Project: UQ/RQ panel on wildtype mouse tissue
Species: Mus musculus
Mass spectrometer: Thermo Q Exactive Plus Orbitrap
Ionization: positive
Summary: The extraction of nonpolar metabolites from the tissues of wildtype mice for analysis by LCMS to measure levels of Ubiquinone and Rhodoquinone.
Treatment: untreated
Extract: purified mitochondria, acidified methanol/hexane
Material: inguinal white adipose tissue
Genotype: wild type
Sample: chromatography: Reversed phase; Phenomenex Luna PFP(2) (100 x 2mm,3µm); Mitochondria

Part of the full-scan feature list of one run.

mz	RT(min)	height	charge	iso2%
735.523	6.09	1.4e4	-	-
817.587	6.09	1.4e4	-	-
761.580	6.10	1.3e4	-	-
985.691	6.11	3.8e4	1	78
975.802	6.11	2.3e4	-	-
793.608	6.11	2.0e4	1	-
619.531	6.11	1.8e4	-	-
811.557	6.11	1.5e4	-	-
770.619	6.11	1.4e4	-	-
648.463	6.11	1.4e4	-	-
914.738	6.12	6.2e4	-	-
930.747	6.12	3.7e4	-	-
920.689	6.12	3.7e4	-	-
979.765	6.12	3.4e4	1	-
793.584	6.12	2.2e4	-	-
932.688	6.12	2.0e4	-	-
684.568	6.12	1.9e4	-	-
785.583	6.12	1.6e4	-	-
819.743	6.12	1.4e4	-	-
665.588	6.12	1.4e4	-	-
996.761	6.12	1.3e4	-	-
893.811	6.13	7.2e4	-	-
661.495	6.13	1.7e4	-	-
720.730	6.13	1.7e4	1	-
731.495	6.14	1.9e4	-	-
649.441	6.14	1.9e4	-	-
629.501	6.14	1.8e4	-	-
802.602	6.14	1.4e4	-	-
725.682	6.14	1.3e4	-	-
772.635	6.15	2.0e4	-	-
753.517	6.15	1.7e4	-	-
767.522	6.15	1.6e4	-	-
881.664	6.16	4.9e4	-	-
931.683	6.16	3.5e4	-	-
613.610	6.16	2.2e4	-	-
626.584	6.16	1.5e4	-	-
832.746	6.17	7.2e4	1	27
853.666	6.17	6.4e4	-	-
883.672	6.17	5.1e4	-	-
947.707	6.17	3.0e4	-	-
703.404	6.17	2.5e4	-	-
839.661	6.17	2.5e4	-	-
827.645	6.17	2.2e4	-	-
811.708	6.17	2.0e4	-	-
789.611	6.17	1.3e4	-	-
837.702	6.18	5.3e4	1	-
806.736	6.18	2.6e4	1	-
690.520	6.18	1.7e4	-	-
791.559	6.18	1.4e4	-	-
934.870	6.19	1.4e4	-	-
731.486	6.20	1.9e4	-	-
616.586	6.21	2.5e4	-	-
839.636	6.21	1.9e4	-	-
976.831	6.21	1.8e4	-	-
623.505	6.21	1.6e4	-	-
613.544	6.21	1.5e4	-	-
960.868	6.21	1.4e4	-	-
732.722	6.21	1.3e4	1	-
666.606	6.22	4.5e4	-	-
636.594	6.22	3.5e4	-	-
682.623	6.22	1.4e4	-	-
746.554	6.22	1.3e4	-	-
913.733	6.23	5.3e4	-	-
703.415	6.23	2.5e4	-	-
732.558	6.23	2.3e4	-	-
974.806	6.23	2.1e4	-	-
661.506	6.23	2.0e4	-	-
600.472	6.24	3.4e4	-	-
931.670	6.24	2.4e4	-	-
692.618	6.24	1.4e4	-	-
616.465	6.25	3.5e4	-	-
885.677	6.25	3.0e4	-	-
796.525	6.25	1.9e4	-	-
637.598	6.25	1.8e4	-	-
980.810	6.25	1.5e4	-	-
973.721	6.25	1.4e4	-	-
626.579	6.26	2.1e4	1	-
667.610	6.26	2.0e4	-	-
751.523	6.26	1.6e4	-	-
623.508	6.26	1.5e4	-	-
934.843	6.27	1.5e4	-	-
611.585	6.28	4.2e4	-	-
682.634	6.28	1.5e4	1	-
964.711	6.28	1.4e4	-	-
612.608	6.29	5.3e4	1	-
617.466	6.29	1.6e4	-	-
676.452	6.29	1.3e4	-	-
961.696	6.30	5.0e4	-	-
947.723	6.31	1.5e4	-	-
633.452	6.31	1.4e4	-	-
797.551	6.31	1.4e4	-	-
722.505	6.32	6.5e4	-	-
685.399	6.32	6.5e4	-	-
892.660	6.32	2.5e4	-	-
661.500	6.32	2.3e4	-	-
605.413	6.32	2.0e4	-	-
940.739	6.32	1.7e4	-	-
758.567	6.32	1.4e4	-	-
881.777	6.33	4.9e4	1	-
621.435	6.33	3.6e4	1	-
630.620	6.33	3.0e4	-	-
884.677	6.33	2.5e4	-	-
760.577	6.33	2.3e4	-	-
677.463	6.33	2.1e4	-	-
734.735	6.33	1.9e4	1	-
619.431	6.33	1.8e4	-	-
980.861	6.33	1.6e4	-	-
604.612	6.33	1.3e4	-	-
936.686	6.34	2.5e4	-	-
861.593	6.34	2.2e4	-	-
793.573	6.34	2.0e4	-	-
693.484	6.34	1.5e4	-	-
717.550	6.34	1.5e4	-	-
832.632	6.34	1.3e4	-	-
762.767	6.34	1.3e4	-	-
790.589	6.34	1.3e4	-	-
605.416	6.35	2.2e4	-	-
734.743	6.35	2.0e4	1	-
717.713	6.36	1.7e4	1	-
880.757	6.37	5.8e4	-	-
902.827	6.37	3.8e4	-	-
823.583	6.37	1.4e4	-	-
600.492	6.38	4.3e4	-	-
753.516	6.38	2.2e4	1	-
829.730	6.38	1.9e4	-	-
897.739	6.39	7.2e4	-	-
855.752	6.39	5.8e4	1	-
907.657	6.39	3.9e4	-	-
892.681	6.39	3.6e4	-	-
871.726	6.39	3.2e4	-	-
883.659	6.39	2.7e4	-	-
732.553	6.39	2.6e4	-	-
649.441	6.39	2.1e4	-	-
650.437	6.39	2.1e4	-	-
746.558	6.39	2.0e4	-	-
793.589	6.39	1.8e4	-	-
727.468	6.39	1.6e4	-	-
932.691	6.39	1.4e4	-	-
967.677	6.39	1.3e4	-	-
876.811	6.40	2.8e4	-	-
645.504	6.40	2.1e4	-	-
810.549	6.41	3.0e4	-	-
835.567	6.41	2.4e4	-	-
791.548	6.41	2.1e4	-	-
689.524	6.41	1.8e4	-	-
861.605	6.41	1.6e4	-	-
719.542	6.41	1.4e4	2	-
749.547	6.41	1.4e4	-	-
643.374	6.41	1.3e4	-	-
621.441	6.42	3.8e4	-	-
815.663	6.42	3.8e4	1	-
669.424	6.42	3.3e4	-	-
613.616	6.42	3.3e4	-	-
723.508	6.42	3.2e4	1	-
788.604	6.42	2.3e4	-	-
796.529	6.42	2.1e4	-	-
656.518	6.42	1.9e4	-	-
836.582	6.42	1.8e4	-	-
747.536	6.42	1.6e4	-	-
648.465	6.42	1.5e4	-	-
665.624	6.42	1.4e4	-	-
794.732	6.43	4.2e4	-	-
766.527	6.43	3.9e4	-	-
799.687	6.43	3.6e4	-	-
938.720	6.43	2.9e4	1	-
647.475	6.43	1.5e4	-	-
639.409	6.43	1.3e4	-	-
962.699	6.45	3.7e4	-	-
721.507	6.45	1.5e4	-	-
716.554	6.46	2.9e4	-	-
837.593	6.46	1.5e4	-	-
797.547	6.46	1.3e4	-	-
952.821	6.46	1.3e4	-	-
612.611	6.47	6.9e4	-	-
912.715	6.47	4.3e4	-	-
902.806	6.47	2.3e4	-	-
866.680	6.47	1.9e4	-	-
677.477	6.47	1.7e4	-	-
817.464	6.47	1.6e4	-	-
609.599	6.47	1.5e4	-	-
887.693	6.47	1.3e4	-	-
923.758	6.48	5.4e4	-	-
892.675	6.48	4.3e4	-	-
686.428	6.48	4.3e4	-	-
933.686	6.48	3.6e4	-	-
915.687	6.48	3.5e4	-	-
654.610	6.48	3.3e4	-	-
649.431	6.48	2.1e4	-	-
811.563	6.48	2.0e4	-	-
889.667	6.48	1.8e4	-	-
659.512	6.48	1.4e4	-	-
733.544	6.48	1.4e4	-	-
965.706	6.48	1.3e4	-	-
761.578	6.48	1.3e4	-	-
963.696	6.49	2.8e4	-	-
881.629	6.49	2.6e4	-	-
969.716	6.50	1.4e4	-	-
645.494	6.50	1.3e4	-	-
610.187	6.51	2.5e4	-	-
934.694	6.51	2.0e4	-	-
727.456	6.51	2.0e4	-	-
871.737	6.52	3.0e4	-	-
694.633	6.52	2.9e4	-	-
792.587	6.52	2.4e4	-	-
876.822	6.52	1.5e4	-	-
795.728	6.52	1.3e4	-	-
879.628	6.53	4.6e4	-	-
941.728	6.53	2.9e4	-	-
710.510	6.53	2.5e4	-	-
624.599	6.53	2.3e4	1	-
608.605	6.53	1.8e4	-	-
681.486	6.54	6.5e4	-	-
943.720	6.54	2.6e4	-	-
889.651	6.54	2.0e4	-	-
954.842	6.54	2.0e4	-	-
726.461	6.54	1.8e4	-	-
655.608	6.54	1.8e4	-	-
607.392	6.54	1.3e4	-	-
927.823	6.55	3.9e4	-	-
682.637	6.55	3.5e4	-	-
726.453	6.55	2.2e4	-	-
948.721	6.55	1.8e4	-	-
819.590	6.55	1.6e4	-	-
721.502	6.55	1.3e4	-	-
616.587	6.56	2.4e4	-	-
669.438	6.56	2.0e4	-	-
731.493	6.56	1.9e4	-	-
976.836	6.56	1.3e4	-	-
695.637	6.57	1.6e4	-	-
879.612	6.58	6.3e4	1	-
936.702	6.58	3.1e4	-	-
652.632	6.58	2.3e4	1	-
987.712	6.58	2.2e4	1	81
738.548	6.58	2.0e4	-	-
776.583	6.58	1.7e4	-	-
647.468	6.58	1.7e4	-	-
978.860	6.58	1.4e4	1	-
799.569	6.58	1.3e4	-	-
883.670	6.59	5.1e4	-	-
625.515	6.59	1.3e4	-	-
645.507	6.60	1.9e4	-	-
981.802	6.60	1.7e4	1	-
914.831	6.61	3.0e4	-	-
687.547	6.61	1.3e4	-	-
912.823	6.62	3.1e4	-	-
918.705	6.63	5.0e4	-	-
912.796	6.63	3.5e4	-	-
773.447	6.63	2.3e4	-	-
835.581	6.63	2.3e4	-	-
861.594	6.63	1.9e4	1	-
928.808	6.63	1.6e4	-	-
879.623	6.64	7.4e4	-	-
933.710	6.64	5.8e4	1	-
885.691	6.64	4.3e4	-	-
949.693	6.64	3.3e4	-	-
939.712	6.64	2.2e4	-	-
938.723	6.64	2.1e4	-	-
793.591	6.64	1.9e4	-	-
693.471	6.64	1.5e4	-	-
817.583	6.64	1.3e4	-	-
923.708	6.65	4.1e4	-	-
951.685	6.65	2.7e4	-	-
889.821	6.65	2.6e4	-	-
656.527	6.65	1.8e4	-	-
618.629	6.65	1.7e4	-	-
858.672	6.65	1.5e4	-	-
841.698	6.66	3.4e4	-	-
836.762	6.66	2.8e4	-	-
748.548	6.66	2.3e4	-	-
703.401	6.66	1.8e4	-	-
836.584	6.66	1.4e4	-	-
974.753	6.67	2.2e4	1	-
664.621	6.68	4.2e4	1	-
669.430	6.68	2.2e4	-	-
856.681	6.69	5.1e4	-	-
950.836	6.69	4.3e4	-	-
933.697	6.69	4.1e4	-	-
884.677	6.69	3.5e4	-	-
863.791	6.69	2.3e4	1	-
808.745	6.69	1.9e4	1	-
813.712	6.69	1.4e4	-	-
788.897	6.69	1.4e4	1	-
857.673	6.70	3.0e4	-	-
830.660	6.70	1.4e4	-	-
823.597	6.70	1.3e4	-	-
636.595	6.71	2.9e4	-	-
751.530	6.71	2.0e4	-	-
829.669	6.71	1.7e4	-	-
957.764	6.71	1.4e4	-	-
615.585	6.72	4.9e4	-	-
915.681	6.72	2.9e4	-	-
683.639	6.72	1.8e4	-	-
733.554	6.72	1.4e4	-	-
870.723	6.73	4.2e4	-	-
938.710	6.73	2.7e4	-	-
810.552	6.73	2.5e4	-	-
941.691	6.73	2.5e4	-	-
698.660	6.73	2.3e4	-	-
753.512	6.73	2.1e4	-	-
748.555	6.73	2.0e4	-	-
969.715	6.73	1.7e4	-	-
832.635	6.73	1.5e4	-	-
850.802	6.73	1.3e4	-	-
661.504	6.74	2.1e4	-	-
883.656	6.75	3.6e4	-	-
727.458	6.75	2.0e4	-	-
796.547	6.75	1.6e4	-	-
645.496	6.75	1.4e4	-	-
963.713	6.77	5.7e4	1	63
941.711	6.77	2.4e4	-	-
841.664	6.77	2.4e4	-	-
990.732	6.77	1.8e4	1	-
967.687	6.77	1.5e4	-	-
787.586	6.77	1.5e4	-	-
749.543	6.77	1.5e4	-	-
767.531	6.78	2.0e4	-	-
777.579	6.78	1.7e4	-	-
705.512	6.78	1.5e4	-	-
685.393	6.79	6.4e4	-	-
883.673	6.79	2.4e4	-	-
649.441	6.79	2.1e4	-	-
656.524	6.79	1.8e4	-	-
619.438	6.79	1.7e4	-	-
676.451	6.79	1.4e4	-	-
775.577	6.79	1.4e4	-	-
717.552	6.79	1.4e4	-	-
928.842	6.80	7.1e4	1	-
947.743	6.80	6.9e4	1	28
927.835	6.80	4.6e4	-	-
948.737	6.81	4.3e4	-	-
766.528	6.81	3.8e4	-	-
683.433	6.81	1.5e4	-	-
889.663	6.81	1.4e4	-	-
605.532	6.81	1.4e4	-	-
904.841	6.82	3.0e4	-	-
930.865	6.82	2.5e4	-	-
669.424	6.82	2.3e4	-	-
982.879	6.82	1.6e4	-	-
648.467	6.82	1.5e4	-	-
956.874	6.84	2.1e4	1	-
686.401	6.86	2.6e4	-	-
677.476	6.86	2.1e4	-	-
863.622	6.86	2.1e4	-	-
878.817	6.86	2.0e4	-	-
727.468	6.86	2.0e4	-	-
796.529	6.86	1.6e4	-	-
645.499	6.86	1.5e4	-	-
633.453	6.86	1.5e4	-	-
857.779	6.87	2.1e4	-	-
793.574	6.87	1.8e4	-	-
615.484	6.87	1.4e4	-	-
632.483	6.87	1.3e4	-	-
899.743	6.88	3.7e4	-	-
933.692	6.90	2.9e4	-	-
925.745	6.90	1.8e4	-	-
702.517	6.90	1.7e4	-	-
612.504	6.90	1.4e4	-	-
639.409	6.90	1.4e4	1	-
851.798	6.91	3.0e4	-	-
669.417	6.91	2.5e4	-	-
658.517	6.91	2.2e4	-	-
647.467	6.91	2.1e4	-	-
886.707	6.91	1.8e4	-	-
617.468	6.91	1.5e4	-	-
650.442	6.91	1.4e4	-	-
682.644	6.92	2.3e4	-	-
748.551	6.92	2.1e4	-	-
640.607	6.93	2.0e4	-	-
767.540	6.93	1.9e4	-	-
693.487	6.93	1.5e4	-	-
873.728	6.93	1.5e4	-	-
884.677	6.94	2.1e4	-	-
761.574	6.94	1.3e4	-	-
666.466	6.95	1.6e4	-	-
841.681	6.95	1.6e4	1	-
633.447	6.95	1.5e4	-	-
721.496	6.96	1.3e4	-	-
621.442	6.97	4.2e4	-	-
686.420	6.97	2.1e4	-	-
773.427	6.97	2.0e4	-	-
796.547	6.97	1.7e4	-	-
703.532	6.97	1.5e4	-	-
840.669	6.97	1.4e4	-	-
817.574	6.97	1.3e4	-	-
682.646	6.98	1.7e4	-	-
719.543	6.98	1.4e4	2	-
748.556	6.99	1.8e4	-	-
790.588	6.99	1.6e4	-	-
659.514	6.99	1.4e4	-	-
937.709	7.00	6.9e4	1	-
940.712	7.00	2.0e4	-	-
889.651	7.00	1.9e4	-	-
951.695	7.00	1.6e4	-	-
746.552	7.00	1.4e4	-	-
801.592	7.00	1.3e4	-	-
913.703	7.01	4.3e4	1	-
918.688	7.01	3.0e4	-	-
886.694	7.01	2.6e4	-	-
835.570	7.01	2.2e4	-	-
811.568	7.01	1.8e4	-	-
